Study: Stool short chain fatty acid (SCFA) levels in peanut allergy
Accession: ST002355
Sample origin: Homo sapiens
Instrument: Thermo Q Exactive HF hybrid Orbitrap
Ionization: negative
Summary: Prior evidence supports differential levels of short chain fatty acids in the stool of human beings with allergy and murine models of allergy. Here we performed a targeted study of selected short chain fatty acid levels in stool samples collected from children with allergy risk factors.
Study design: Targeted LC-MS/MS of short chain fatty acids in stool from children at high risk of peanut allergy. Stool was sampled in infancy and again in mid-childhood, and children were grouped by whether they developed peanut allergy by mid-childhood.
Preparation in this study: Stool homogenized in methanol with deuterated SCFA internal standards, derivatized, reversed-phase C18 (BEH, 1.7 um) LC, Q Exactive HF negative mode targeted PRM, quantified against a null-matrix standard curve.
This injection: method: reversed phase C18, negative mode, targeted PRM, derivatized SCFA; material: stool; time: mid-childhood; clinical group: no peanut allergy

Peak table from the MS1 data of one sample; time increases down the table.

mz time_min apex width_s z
218.9340 6.71 9.2e3 8 -
279.1000 6.71 1.5e4 16 -
294.1209 6.71 1.5e4 2 -
162.0494 6.71 1.2e4 6 -
219.0996 6.72 1.8e4 21 -
299.1262 6.72 1.6e4 9 -
305.1005 6.72 1.6e4 15 -
244.1202 6.72 1.3e4 4 -
254.0895 6.72 1.3e4 8 -
307.8905 6.72 1.2e4 5 -
296.0901 6.72 1.2e4 1 -
212.0937 6.72 4.4e4 46 -
309.1219 6.72 1.8e4 13 -
252.1102 6.72 1.4e4 2 -
233.9845 6.72 1.4e4 13 -
267.1102 6.72 1.3e4 5 -
180.0519 6.72 1.2e4 4 -
172.0720 6.72 1.2e4 2 -
172.9405 6.72 1.1e4 3 -
308.0996 6.72 1.0e4 2 -
186.0435 6.73 1.4e4 17 -
257.9136 6.74 1.3e4 17 -
153.8676 6.74 1.2e4 2 -
335.8912 6.74 9.7e3 6 -
238.0831 6.74 3.3e4 6 -
153.9323 6.74 1.1e4 2 -
229.8740 6.75 1.2e4 2 -
171.0402 6.75 1.2e4 2 -
176.9513 6.75 1.1e4 2 -
362.1479 6.75 9.4e3 2 -
172.8671 6.75 9.3e3 3 -
194.9268 6.76 1.2e4 8 -
174.9966 6.76 1.1e4 2 -
242.0790 6.76 1.0e4 3 -
157.0861 6.76 8.8e3 2 -
209.0790 6.76 1.2e4 9 -
227.7933 6.76 1.2e4 13 -
160.8918 6.76 1.2e4 6 -
237.8879 6.76 1.1e4 5 -
194.0452 6.76 1.0e4 2 -
209.9349 6.77 1.8e4 67 -
315.1214 6.77 1.4e4 18 -
161.0554 6.77 1.4e4 6 -
216.8298 6.77 1.2e4 8 -
188.1002 6.77 1.2e4 4 -
252.9034 6.77 9.9e3 3 -
203.8439 6.77 1.6e4 8 -
164.8353 6.77 1.5e4 10 -
156.8943 6.77 1.1e4 15 -
384.9356 6.77 1.0e4 5 -
192.0601 6.77 1.5e4 13 -
272.0902 6.77 1.4e4 7 -
305.1005 6.77 1.2e4 2 -
337.1165 6.77 1.0e4 4 -
173.0654 6.78 1.1e4 1 -
273.0169 6.78 1.1e4 3 -
288.1216 6.78 1.0e4 4 -
152.9775 6.78 9.0e3 2 -
250.8874 6.78 1.0e4 5 -
204.9423 6.78 8.2e3 3 -
205.9371 6.79 4.4e4 7 -
228.0988 6.79 1.1e4 4 -
169.8328 6.79 4.2e4 27 -
182.9209 6.79 2.6e4 12 -
299.1150 6.79 1.7e4 4 -
211.0462 6.79 1.7e4 6 -
159.8930 6.79 1.4e4 5 -
267.8480 6.79 1.3e4 5 -
309.8702 6.80 1.2e4 4 -
349.9375 6.80 1.1e4 6 -
361.8725 6.80 9.6e3 6 -
202.9284 6.80 9.9e3 3 -
432.2367 6.80 2.1e4 5 -
386.2314 6.80 1.8e4 5 -
280.0952 6.81 2.1e4 23 -
246.0631 6.81 1.8e4 6 -
284.1266 6.81 1.7e4 3 -
258.1109 6.81 1.6e4 7 -
321.1218 6.81 1.4e4 2 -
283.1059 6.81 1.4e4 9 -
304.1166 6.81 1.4e4 2 -
272.0792 6.81 1.4e4 5 -
180.0601 6.81 1.1e4 6 -
270.0999 6.82 2.5e4 5 -
324.1215 6.82 1.9e4 23 -
305.1005 6.82 1.6e4 5 -
240.1001 6.82 1.6e4 25 -
221.0789 6.82 1.4e4 4 -
275.1264 6.82 1.2e4 2 -
183.0881 6.82 1.2e4 3 -
251.9952 6.82 1.3e4 6 -
174.9143 6.82 1.2e4 13 -
326.1372 6.82 1.1e4 3 -
293.1006 6.82 1.1e4 2 -
325.1169 6.83 1.3e4 7 -
227.0935 6.83 1.3e4 5 -
189.9232 6.83 1.1e4 6 -
229.8740 6.83 1.0e4 3 -
402.1169 6.83 1.4e4 4 -
194.9268 6.83 1.2e4 6 -
240.0737 6.83 1.1e4 2 -
151.0696 6.84 1.8e4 21 -
236.9263 6.85 3.0e4 206 -
171.8315 6.85 1.5e4 1 -
304.0708 6.85 2.2e4 5 -
152.9774 6.85 1.3e4 4 -
153.9323 6.85 1.0e4 3 -
288.1104 6.85 2.0e4 10 -
243.9468 6.85 1.5e4 9 -
244.1203 6.85 1.5e4 6 -
188.0654 6.85 1.4e4 18 -
194.0929 6.85 1.4e4 10 -
151.0252 6.85 1.3e4 8 -
205.0839 6.85 1.2e4 5 -
187.0385 6.85 1.2e4 4 -
278.1159 6.85 1.2e4 2 -
210.9401 6.85 1.2e4 11 -
267.1100 6.85 1.1e4 1 -
310.1060 6.86 2.0e4 19 -
292.8725 6.86 1.6e4 8 -
171.0402 6.86 1.6e4 5 -
186.0435 6.86 1.5e4 6 -
194.0759 6.86 1.4e4 5 -
251.9952 6.86 1.3e4 5 -
212.9825 6.86 1.1e4 8 -
205.9659 6.86 1.6e4 35 -
238.0732 6.87 2.6e4 9 -
224.0939 6.87 2.6e4 7 -
174.0301 6.87 2.6e4 4 -
328.1165 6.87 2.3e4 7 -
211.0623 6.87 2.1e4 8 -
244.0950 6.87 2.0e4 5 -
299.1263 6.87 2.0e4 5 -
265.0845 6.87 2.0e4 4 -
284.1266 6.87 2.0e4 3 -
315.1214 6.87 1.9e4 5 -
195.0671 6.87 1.8e4 10 -
290.0896 6.87 1.7e4 4 -
199.0387 6.87 1.7e4 9 -
339.1323 6.87 1.6e4 7 -
254.0793 6.87 1.6e4 2 -
293.1006 6.87 1.6e4 2 -
250.0844 6.87 1.6e4 3 -
163.0252 6.87 1.5e4 1 -
161.0547 6.87 1.5e4 6 -
286.0948 6.87 1.5e4 4 -
217.0919 6.87 1.3e4 2 -
183.0881 6.87 1.3e4 2 -
229.8741 6.88 1.1e4 1 -
199.0065 6.88 9.0e3 2 -
286.9085 6.89 8.1e3 2 -
267.8481 6.89 1.3e4 5 -
216.0128 6.89 1.3e4 14 -
331.9326 6.89 1.2e4 5 -
189.9230 6.89 1.2e4 3 -
172.8672 6.89 1.2e4 4 -
194.9880 6.89 9.3e3 3 -
202.9284 6.89 9.0e3 2 -
267.9087 6.89 8.8e3 2 -
237.8878 6.89 8.4e3 2 -
257.9136 6.89 1.2e4 7 -
309.8566 6.89 9.9e3 5 -
293.8849 6.89 8.4e3 3 -
180.0601 6.90 1.2e4 3 -
194.0452 6.90 1.0e4 3 -
265.8510 6.90 2.2e4 55 -
339.1324 6.91 1.2e4 2 -
305.1005 6.91 1.2e4 3 -
261.0740 6.91 1.2e4 2 -
252.0891 6.91 1.1e4 2 -
282.0844 6.91 1.0e4 3 -
188.1002 6.91 1.4e4 4 -
292.1306 6.91 1.2e4 4 -
187.8729 6.91 1.2e4 5 -
159.8930 6.91 1.1e4 6 -
361.8725 6.91 1.0e4 7 -
172.9405 6.91 1.0e4 6 -
297.1106 6.92 2.3e4 8 -
238.0733 6.92 2.1e4 4 -
258.1109 6.92 2.0e4 6 -
228.9633 6.92 2.0e4 113 -
227.0935 6.92 1.7e4 2 -
222.0782 6.92 1.7e4 10 -
191.9309 6.92 1.5e4 10 -
295.1060 6.92 1.5e4 2 -
306.9191 6.92 1.5e4 47 -
213.0626 6.92 1.3e4 3 -
206.0759 6.92 1.3e4 1 -
171.0304 6.92 1.3e4 2 -
254.0896 6.92 1.3e4 3 -
265.0844 6.92 1.2e4 2 -
184.0509 6.92 1.2e4 3 -
197.0577 6.92 1.2e4 4 -
226.1095 6.92 1.2e4 5 -
192.0601 6.92 1.1e4 2 -
203.8439 6.92 1.6e4 5 -
209.9264 6.92 1.2e4 7 -
184.9180 6.92 1.0e4 4 -
273.0169 6.92 1.2e4 2 -
187.0385 6.92 1.1e4 3 -
264.9345 6.93 1.1e4 4 -
174.9963 6.93 1.2e4 7 -
307.8906 6.93 9.0e3 3 -
202.9285 6.93 8.9e3 3 -
235.9905 6.93 8.9e3 2 -
252.1102 6.94 1.6e4 2 -
365.1105 6.94 1.3e4 3 -
229.8740 6.94 1.1e4 5 -
245.1043 6.94 1.1e4 3 -
233.9845 6.95 1.5e4 7 -
236.0866 6.96 2.0e4 5 -
283.1317 6.96 1.5e4 7 -
213.0779 6.97 4.7e4 5 -
231.0885 6.97 4.0e4 3 -
215.0934 6.97 3.2e4 5 -
287.1263 6.97 2.1e4 7 -
165.0297 6.97 1.8e4 7 -
188.0823 6.97 1.8e4 7 -
328.1166 6.97 1.6e4 4 -
235.0946 6.97 1.5e4 13 -
208.0625 6.97 1.5e4 2 -
295.1060 6.97 1.4e4 4 -
212.0574 6.97 4.0e4 5 -
272.1155 6.97 2.1e4 7 -
186.0415 6.97 2.1e4 4 -
264.1004 6.97 2.0e4 13 -
211.0624 6.97 1.9e4 3 -
279.1102 6.97 1.9e4 5 -
188.0656 6.97 1.5e4 6 -
307.1161 6.97 1.3e4 2 -
208.9341 6.98 3.5e4 154 -
252.0626 6.98 2.5e4 5 -
220.1464 6.98 1.9e4 2 -
227.9665 6.98 1.4e4 16 -
209.0790 6.98 1.2e4 2 -
237.8878 6.98 9.8e3 2 -
163.8965 6.98 2.7e4 78 -
163.9405 6.98 1.5e4 14 -
156.9745 6.98 1.4e4 2 -
153.8676 6.98 1.1e4 4 -
312.1216 6.99 2.9e4 4 -
325.1172 6.99 2.7e4 8 -
234.0630 6.99 2.7e4 6 -
280.0952 6.99 2.5e4 6 -
237.0627 6.99 2.4e4 11 -
310.1060 6.99 2.2e4 9 -
254.1047 6.99 2.1e4 7 -
176.0934 6.99 2.0e4 8 -
315.1213 6.99 2.0e4 6 -
210.0518 6.99 1.9e4 2 -
321.1218 6.99 1.8e4 3 -
178.0808 6.99 1.7e4 14 -
252.0891 6.99 1.7e4 6 -
254.0895 6.99 1.6e4 3 -
209.1040 6.99 1.5e4 6 -
292.8725 6.99 1.5e4 3 -
309.1219 6.99 1.5e4 15 -
246.9420 6.99 1.4e4 2 -
171.0403 6.99 1.2e4 2 -
187.0385 7.00 1.8e4 10 -
203.8685 7.00 1.6e4 7 -
308.1267 7.00 1.5e4 3 -
268.8798 7.00 1.5e4 6 -
192.0602 7.00 1.3e4 3 -
191.9309 7.00 1.9e4 3 -
251.9951 7.00 1.8e4 5 -
259.8162 7.00 1.8e4 27 -
159.8929 7.00 1.6e4 6 -
190.8878 7.00 1.3e4 17 -
188.1003 7.00 1.3e4 4 -
182.9208 7.01 3.4e4 2 -
199.8989 7.01 3.2e4 20 -
160.8918 7.01 1.5e4 12 -
172.9405 7.01 1.3e4 5 -
226.9271 7.01 1.7e4 4 -
166.9069 7.01 1.6e4 2 -
202.9285 7.01 1.5e4 2 -
260.9610 7.01 1.4e4 6 -
252.9162 7.02 1.8e4 35 -
378.9187 7.02 2.4e4 130 -
241.0103 7.02 1.9e4 70 -
298.1205 7.02 1.9e4 3 -
199.9208 7.02 1.8e4 29 -
271.9210 7.02 1.5e4 20 -
327.0846 7.03 4.5e4 5 -
182.9209 7.03 4.2e4 2 -
359.0348 7.03 3.4e4 7 -
482.1278 7.03 3.1e4 5 -
354.0323 7.03 2.5e4 4 -
176.9596 7.03 2.2e4 182 -
252.9033 7.03 2.0e4 8 -
203.8440 7.03 2.0e4 19 -
302.1156 7.03 1.8e4 2 -
311.0029 7.03 1.7e4 3 -
484.1231 7.03 1.7e4 3 -
194.9268 7.03 1.5e4 9 -
320.0236 7.03 3.2e4 5 -
204.9343 7.03 2.6e4 12 -
153.0513 7.03 1.9e4 4 -
194.9881 7.03 1.7e4 2 -
313.0008 7.03 1.6e4 2 -
156.9148 7.03 1.6e4 3 -
347.9979 7.04 3.7e4 5 -
207.9339 7.04 3.1e4 4 -
198.1165 7.04 2.9e4 4 -
245.1302 7.04 2.6e4 5 -
294.8702 7.04 2.1e4 18 -
254.9169 7.04 2.0e4 13 -
250.0881 7.04 1.9e4 3 -
328.9039 7.04 1.8e4 2 -
461.1772 7.04 1.7e4 5 -
204.9424 7.04 1.6e4 1 -
229.0986 7.04 1.6e4 2 -
226.0498 7.04 1.5e4 3 -
306.9967 7.04 1.4e4 2 -
169.0912 7.04 1.4e4 2 -
365.8837 7.04 3.1e4 168 -
244.9853 7.04 3.0e4 39 -
241.0497 7.04 2.2e4 7 -
227.9665 7.04 1.7e4 20 -
291.0073 7.04 1.4e4 1 -
313.0290 7.05 4.8e4 6 -
191.0191 7.05 4.1e4 223 -
327.0971 7.05 3.8e4 4 -
170.0975 7.05 3.7e4 5 -
305.0006 7.05 3.1e4 6 -
164.8353 7.05 2.6e4 15 -
154.8975 7.05 2.0e4 70 -
322.0218 7.05 1.3e4 3 -
463.1926 7.05 4.6e4 3 -
191.9457 7.05 2.9e4 131 -
250.0779 7.05 2.7e4 5 -
300.9022 7.05 2.5e4 114 -
211.0391 7.05 2.5e4 6 -
250.0715 7.05 2.5e4 3 -
184.9179 7.05 1.9e4 10 -
416.1330 7.05 1.9e4 2 -
384.9357 7.05 1.9e4 11 -
235.9901 7.05 1.3e4 3 -
192.0520 7.06 3.0e4 4 -
187.0728 7.06 2.6e4 7 -
252.0739 7.06 2.2e4 14 -
269.0794 7.06 2.1e4 8 -
302.1008 7.06 2.1e4 10 -
222.0626 7.06 1.9e4 2 -
171.0402 7.06 1.7e4 3 -
243.9468 7.06 1.5e4 16 -
174.9963 7.06 1.4e4 7 -
422.1846 7.06 1.4e4 2 -
161.0114 7.06 4.6e4 1 -
256.0839 7.06 4.5e4 4 -
242.0681 7.06 4.4e4 1 -
204.0773 7.06 4.3e4 2 -
176.0651 7.06 4.2e4 3 -
186.0666 7.06 4.1e4 2 -
223.0732 7.06 4.1e4 5 -
226.0836 7.06 3.9e4 5 -
229.0728 7.06 3.9e4 4 -
276.1102 7.06 3.9e4 3 -
188.0459 7.06 3.9e4 2 -
297.1105 7.06 3.9e4 4 -
286.1058 7.06 3.8e4 2 -
277.1053 7.06 3.7e4 1 -
247.0836 7.06 3.7e4 7 -
222.0993 7.06 3.7e4 3 -
190.0383 7.06 3.6e4 4 -
270.1109 7.06 3.5e4 1 -
155.0565 7.06 3.5e4 1 -
229.0495 7.06 3.5e4 5 -
278.0895 7.06 3.4e4 4 -
292.1053 7.06 3.4e4 5 -
165.0661 7.06 3.4e4 2 -
239.0784 7.06 3.3e4 2 -
283.0950 7.06 3.3e4 2 -
303.1211 7.06 3.2e4 1 -
312.1216 7.06 3.2e4 4 -
233.1039 7.06 3.1e4 3 -
225.0989 7.06 3.1e4 5 -
182.0466 7.06 3.1e4 4 -
216.0517 7.06 3.0e4 4 -
202.0385 7.06 2.9e4 5 -
227.0785 7.06 2.9e4 2 -
181.0611 7.06 2.8e4 4 -
270.0997 7.06 2.8e4 3 -
195.0671 7.06 2.7e4 5 -
206.1045 7.06 2.7e4 1 -
210.0519 7.06 2.7e4 2 -
227.0934 7.06 2.6e4 1 -
221.1040 7.06 2.6e4 4 -
174.0298 7.06 2.6e4 7 -
324.1215 7.06 2.6e4 5 -
317.0248 7.06 2.6e4 6 -
239.0684 7.06 2.6e4 2 -
211.0623 7.06 2.5e4 4 -
272.1154 7.06 2.5e4 4 -
222.0781 7.06 2.5e4 6 -
220.0721 7.06 2.4e4 2 -
264.1003 7.06 2.3e4 3 -
229.0924 7.06 2.3e4 4 -
234.0631 7.06 2.2e4 4 -
